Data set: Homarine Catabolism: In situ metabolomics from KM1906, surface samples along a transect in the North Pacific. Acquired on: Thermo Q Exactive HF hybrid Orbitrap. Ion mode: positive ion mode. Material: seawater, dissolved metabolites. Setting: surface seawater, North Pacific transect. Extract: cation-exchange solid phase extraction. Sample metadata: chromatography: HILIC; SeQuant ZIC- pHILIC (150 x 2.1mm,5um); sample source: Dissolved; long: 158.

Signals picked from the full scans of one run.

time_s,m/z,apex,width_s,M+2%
356,189.149,1.4e4,16,-
357,358.201,5.3e4,239,-
357,102.067,4.5e4,31,-
357,189.073,1.9e4,26,-
357,160.023,1.9e4,13,-
357,183.102,1.8e4,43,-
357,230.175,1.7e4,50,-
357,358.234,1.6e4,12,-
357,482.406,1.5e4,9,-
357,211.169,1.5e4,22,-
358,371.327,2.3e4,11,-
358,311.020,2.3e4,19,-
358,274.122,2.0e4,23,-
358,416.373,1.8e4,19,-
358,249.185,1.5e4,16,-
359,125.090,5.0e4,273,-
359,262.144,2.3e4,88,-
359,278.211,1.8e4,35,-
359,336.326,4.7e4,458,-
359,234.206,1.8e4,21,-
359,136.112,1.8e4,35,-
359,101.079,1.6e4,8,-
360,366.373,1.9e4,47,-
360,212.165,1.8e4,7,-
360,192.138,1.6e4,15,-
360,709.515,1.5e4,42,-
360,268.154,1.5e4,15,-
360,213.093,1.5e4,5,-
360,533.281,1.4e4,9,-
361,289.248,2.5e4,111,-
362,255.075,1.6e4,31,-
362,384.146,1.5e4,13,-
363,195.027,5.3e4,37,-
363,140.959,3.4e4,34,-
363,142.004,1.8e4,38,-
364,343.154,2.1e4,39,-
364,117.066,1.6e4,14,-
364,216.066,1.6e4,12,-
364,394.353,1.5e4,25,-
366,338.056,1.6e4,19,-
367,103.051,2.9e4,18,-
367,264.159,2.0e4,28,-
367,180.102,1.9e4,24,-
367,227.288,1.8e4,54,-
367,381.384,1.7e4,7,-
367,537.166,1.6e4,17,-
367,109.065,1.6e4,16,-
367,198.113,1.5e4,22,-
368,318.300,1.8e4,49,-
369,104.037,1.5e4,46,-
369,82.066,1.5e4,13,-
370,302.305,2.0e4,58,-
372,343.295,4.9e4,232,-
372,186.149,2.0e4,39,-
372,123.055,1.7e4,21,-
372,127.112,1.6e4,58,-
373,306.181,1.8e4,32,-
373,278.203,1.6e4,54,-
373,171.102,1.6e4,13,-
373,227.292,1.6e4,10,-
374,131.162,3.0e4,22,-
374,148.039,1.5e4,7,-
376,384.146,1.4e4,6,-
377,428.275,1.9e4,31,-
377,156.102,1.8e4,28,-
377,185.154,1.7e4,23,-
378,117.139,1.7e4,19,-
379,216.159,1.7e4,47,-
380,193.002,4.5e4,92,-
381,198.149,2.2e4,78,-
381,180.982,1.9e4,29,-
381,126.055,1.7e4,22,-
382,168.946,1.5e4,32,-
382,109.065,1.5e4,31,-
383,240.142,6.3e4,220,-
383,315.301,4.2e4,65,-
383,194.997,1.8e4,67,-
383,456.883,1.5e4,15,-
384,259.169,1.8e4,23,-
384,213.113,1.4e4,21,-
385,288.253,1.5e4,15,-
386,98.985,3.3e4,61,-
386,337.329,1.5e4,22,-
387,133.064,1.5e4,18,-
388,552.871,2.0e4,30,-
388,225.033,1.6e4,27,-
388,425.267,1.5e4,5,-
389,137.046,4.5e4,33,-
389,316.285,2.3e4,21,-
389,126.055,1.7e4,12,-
389,168.123,1.4e4,20,-
390,142.080,3.8e4,10,-
390,258.279,1.4e4,31,-
392,340.348,1.8e4,82,-
392,182.118,1.5e4,37,-
393,126.074,2.2e4,63,-
393,68.050,2.0e4,81,-
393,262.238,1.5e4,41,-
393,275.175,1.5e4,17,-
397,141.983,2.2e4,81,-
398,416.373,2.0e4,16,-
399,142.080,3.6e4,5,-
399,332.186,2.7e4,54,-
399,153.077,2.2e4,17,-
399,123.055,1.9e4,38,-
399,126.091,1.8e4,81,-
399,211.169,1.5e4,13,-
400,96.056,3.5e4,12,-
400,120.056,2.7e4,25,-
400,85.051,2.3e4,30,-
400,136.062,1.8e4,37,-
400,160.023,1.7e4,60,-
400,115.087,1.6e4,19,-
400,432.238,1.6e4,39,-
401,269.057,3.8e4,28,-
401,106.066,2.4e4,10,-
402,211.108,2.7e4,38,-
403,101.079,1.6e4,17,-
403,188.948,1.4e4,7,-
404,189.148,1.7e4,36,-
404,468.973,2.4e4,20,-
404,312.229,2.1e4,34,-
404,105.070,2.0e4,21,-
404,185.154,1.7e4,20,-
404,537.166,1.7e4,17,-
404,394.353,1.6e4,12,-
404,120.081,1.6e4,25,-
404,93.070,1.5e4,6,-
405,77.039,2.1e4,52,-
405,122.071,1.7e4,25,-
405,601.897,1.4e4,21,-
406,285.973,3.7e4,24,-
406,165.139,2.1e4,89,-
406,137.057,1.7e4,10,-
406,142.004,1.6e4,40,-
406,112.112,1.5e4,49,-
406,183.102,1.5e4,31,-
407,196.080,1.9e4,16,-
407,71.050,1.8e4,22,-
407,143.107,1.8e4,46,-
407,98.060,1.7e4,74,-
408,457.069,3.7e4,26,-
408,144.102,2.2e4,37,-
408,322.910,1.6e4,17,-
408,156.102,1.5e4,27,-
408,128.143,1.5e4,12,-
410,482.405,1.6e4,43,-
410,202.217,1.4e4,9,-
411,162.112,2.5e4,26,-
411,192.138,1.7e4,9,-
411,148.039,1.5e4,38,-
412,438.379,1.6e4,22,-
413,208.181,2.6e4,49,-
414,273.254,1.8e4,15,-
414,168.158,1.5e4,9,-
415,140.082,1.8e4,56,-
415,186.149,1.5e4,8,-
415,278.211,1.4e4,19,-
415,275.175,1.4e4,17,-
416,97.065,2.5e4,50,-
416,115.076,1.9e4,61,-
416,168.123,1.7e4,5,-
417,227.283,2.1e4,24,-
417,416.373,1.8e4,5,-
417,124.039,1.4e4,21,-
418,154.086,2.2e4,46,-
418,82.066,1.6e4,28,-
418,262.238,1.6e4,26,-
418,456.883,1.5e4,15,-
419,142.080,6.4e4,19,-
419,170.118,1.7e4,51,-
419,124.112,1.6e4,23,-
420,152.071,2.3e4,22,-
420,170.154,2.1e4,14,-
420,396.395,1.5e4,8,-
420,144.927,2.6e4,16,-
420,126.128,1.7e4,55,-
420,164.067,1.4e4,13,-
420,395.920,1.4e4,7,-
421,248.164,2.6e4,158,-
421,251.223,2.2e4,78,-
421,552.871,2.1e4,23,-
421,174.113,1.9e4,91,-
421,150.091,1.5e4,18,-
422,136.112,2.3e4,35,-
422,153.127,2.0e4,6,-
422,113.071,2.0e4,52,-
422,141.091,1.9e4,58,-
422,251.985,1.5e4,10,-
423,225.134,2.1e4,107,-
423,208.170,2.1e4,74,-
423,199.049,1.8e4,28,-
424,233.089,4.8e4,16,-
424,158.081,2.0e4,35,-
424,63.064,2.0e4,52,-
424,136.076,1.8e4,73,-
424,319.055,1.6e4,18,-
425,183.161,1.7e4,24,-
426,116.051,5.7e4,20,-
426,103.087,5.0e4,44,-
426,228.232,4.1e4,309,-
426,330.264,2.0e4,39,-
426,128.071,1.9e4,48,-
426,322.910,1.8e4,13,-
426,246.243,1.6e4,20,-
426,136.062,1.5e4,5,-
426,338.870,1.5e4,18,-
427,312.040,5.9e4,311,-
427,300.885,2.5e4,19,-
427,192.138,1.6e4,8,-
427,182.048,1.5e4,6,-
427,316.285,1.4e4,20,-
428,136.021,5.9e4,6,-
428,213.093,2.0e4,22,-
428,145.097,1.9e4,12,-
428,164.971,1.8e4,49,-
429,117.139,2.2e4,38,-
429,158.096,1.9e4,8,-
429,115.076,1.8e4,6,-
429,117.066,1.7e4,21,-
429,89.060,1.7e4,13,-
429,209.154,1.5e4,14,-
430,382.130,2.8e4,25,-
431,329.280,5.0e4,80,-
431,157.097,2.8e4,38,-
431,126.066,2.5e4,16,-
431,130.065,2.3e4,19,-
431,111.081,1.8e4,55,-
431,73.040,1.9e4,16,-
431,475.297,1.8e4,5,-
432,227.283,2.8e4,7,-
432,148.097,2.6e4,27,-
433,142.080,5.8e4,15,-
433,304.248,3.0e4,5,-
433,230.085,1.8e4,29,-
433,127.112,1.7e4,17,-
434,156.991,2.9e4,57,-
434,149.117,2.0e4,17,-
434,151.096,1.9e4,5,-
435,144.927,4.0e4,12,-
435,357.098,3.1e4,85,-
435,316.188,3.0e4,16,-
435,416.847,2.9e4,10,-
435,66.035,2.7e4,68,-
435,98.060,2.4e4,23,-
435,318.028,2.2e4,13,-
436,199.127,2.8e4,32,-
436,239.128,2.3e4,31,-
436,240.918,2.2e4,24,-
436,129.139,1.7e4,48,-
437,93.041,4.8e4,13,-
437,193.095,3.6e4,50,-
437,214.984,2.6e4,25,-
437,168.946,2.6e4,20,-
438,445.165,2.4e4,19,-
438,123.041,2.3e4,25,-
438,208.169,2.0e4,8,-
439,115.948,4.7e4,23,-
439,178.986,4.0e4,32,-
439,109.076,2.6e4,13,-
439,162.984,2.5e4,47,-
439,164.067,2.4e4,15,-
439,141.963,2.0e4,10,-
439,82.066,1.8e4,15,-
439,194.998,1.8e4,7,-
439,170.118,1.7e4,6,-
439,101.079,1.6e4,9,-
440,136.994,5.2e4,17,-
440,108.927,3.8e4,16,-
440,172.097,3.5e4,34,-
440,188.032,2.1e4,11,-
440,106.948,2.1e4,18,-
441,90.916,3.4e4,14,-
441,242.223,3.2e4,47,-
441,188.128,2.9e4,11,-
441,150.964,2.9e4,22,-
441,251.223,2.5e4,10,-
441,179.064,2.1e4,36,-
441,388.212,1.9e4,4,-
441,126.091,1.8e4,12,-
441,335.978,4.8e4,75,-
441,163.001,3.5e4,17,-
441,104.968,3.3e4,20,-
441,135.011,2.6e4,13,-
442,100.937,7.1e4,21,-
442,212.033,4.7e4,16,-
442,180.380,4.0e4,15,-
442,198.128,2.7e4,5,-
442,288.289,2.7e4,21,-
442,145.994,2.1e4,22,-
443,209.153,2.0e4,19,-
444,209.043,4.6e4,22,-
444,181.646,3.9e4,22,-
444,60.058,3.9e4,34,-
444,355.368,3.4e4,269,-
444,93.045,2.9e4,18,-
444,158.081,2.7e4,19,-
444,243.055,2.7e4,23,-
444,149.117,2.2e4,10,-
444,115.087,2.1e4,12,-
445,239.064,4.8e4,22,-
445,147.080,3.2e4,34,-
445,126.053,2.2e4,11,-
446,332.186,2.7e4,13,-
446,213.094,2.4e4,43,-
446,140.143,2.3e4,98,-
447,227.279,3.6e4,33,-
448,86.097,4.4e4,31,-
448,84.056,4.1e4,8,-
448,159.022,3.7e4,7,-
448,289.248,2.6e4,8,-
448,84.081,2.3e4,46,-
448,82.066,1.8e4,36,-
449,259.996,6.8e4,20,-
449,96.045,6.8e4,18,-
449,96.056,6.1e4,10,-
449,176.139,5.4e4,21,-
449,120.056,5.2e4,10,-
449,216.095,4.9e4,91,-
449,107.061,4.1e4,9,-
449,123.055,3.9e4,8,-
449,123.103,3.2e4,15,-
449,357.098,2.6e4,48,-
449,708.512,2.5e4,23,-
449,110.060,2.3e4,13,-
449,256.059,2.2e4,7,-
449,227.212,2.1e4,13,-
449,88.096,1.8e4,8,-
450,112.087,5.6e4,26,-
450,144.081,3.4e4,17,-
450,77.039,2.9e4,24,-
450,113.046,2.7e4,19,-
450,115.076,2.5e4,6,-
450,248.164,2.3e4,11,-
450,136.062,2.1e4,18,-
450,168.158,1.9e4,32,-
450,131.162,1.8e4,8,-
450,117.066,1.6e4,6,-
450,136.112,1.5e4,8,-
451,85.051,5.5e4,8,-
451,69.045,4.7e4,9,-
451,140.082,2.4e4,16,-
451,70.041,2.1e4,17,-
451,105.070,2.1e4,10,-
451,680.480,1.9e4,29,-
452,285.200,3.2e4,8,-
452,227.275,2.7e4,22,-
452,158.137,2.1e4,73,-
452,475.297,2.1e4,7,-
452,109.076,2.1e4,122,-
452,198.128,1.7e4,47,-
452,218.211,1.6e4,19,-
453,120.093,2.5e4,18,-
453,251.223,2.2e4,95,-
453,425.267,1.7e4,5,-
454,122.060,2.1e4,42,-
454,170.154,1.8e4,55,-
454,126.075,1.7e4,13,-
455,141.066,3.6e4,13,-
455,144.077,2.8e4,21,-
455,117.102,2.6e4,43,-
455,122.071,2.2e4,20,-
455,136.076,2.2e4,46,-
455,240.952,2.0e4,13,-
455,150.091,1.9e4,6,-
455,188.128,1.9e4,46,-
455,199.127,1.7e4,13,-
455,242.046,1.7e4,5,-
455,232.114,1.5e4,6,-
455,133.072,5.2e4,21,-
455,128.071,4.7e4,21,-
455,520.356,2.6e4,5,-
455,209.013,2.2e4,91,-
455,155.118,2.2e4,28,-
455,185.165,2.1e4,75,-
455,164.107,1.9e4,9,-
455,121.101,1.8e4,9,-
455,160.181,1.7e4,8,-
455,261.143,1.6e4,8,-
456,100.051,3.8e4,27,-
456,430.058,3.3e4,19,-
456,114.105,1.6e4,8,-
456,456.883,1.5e4,5,-
457,75.094,2.1e4,34,-
457,193.134,2.0e4,59,-
457,171.186,1.7e4,7,-
457,188.948,1.6e4,19,-
457,165.139,1.6e4,15,-
458,211.108,3.0e4,73,-
458,186.185,2.1e4,15,-
458,139.075,1.8e4,43,-
458,249.185,1.8e4,11,-
458,188.027,1.7e4,6,-
458,130.065,1.7e4,22,-
458,136.112,1.6e4,69,-
458,114.067,1.5e4,38,-
458,191.139,1.5e4,9,-
458,226.211,1.5e4,6,-
458,72.045,1.5e4,13,-
459,140.034,6.0e4,20,-
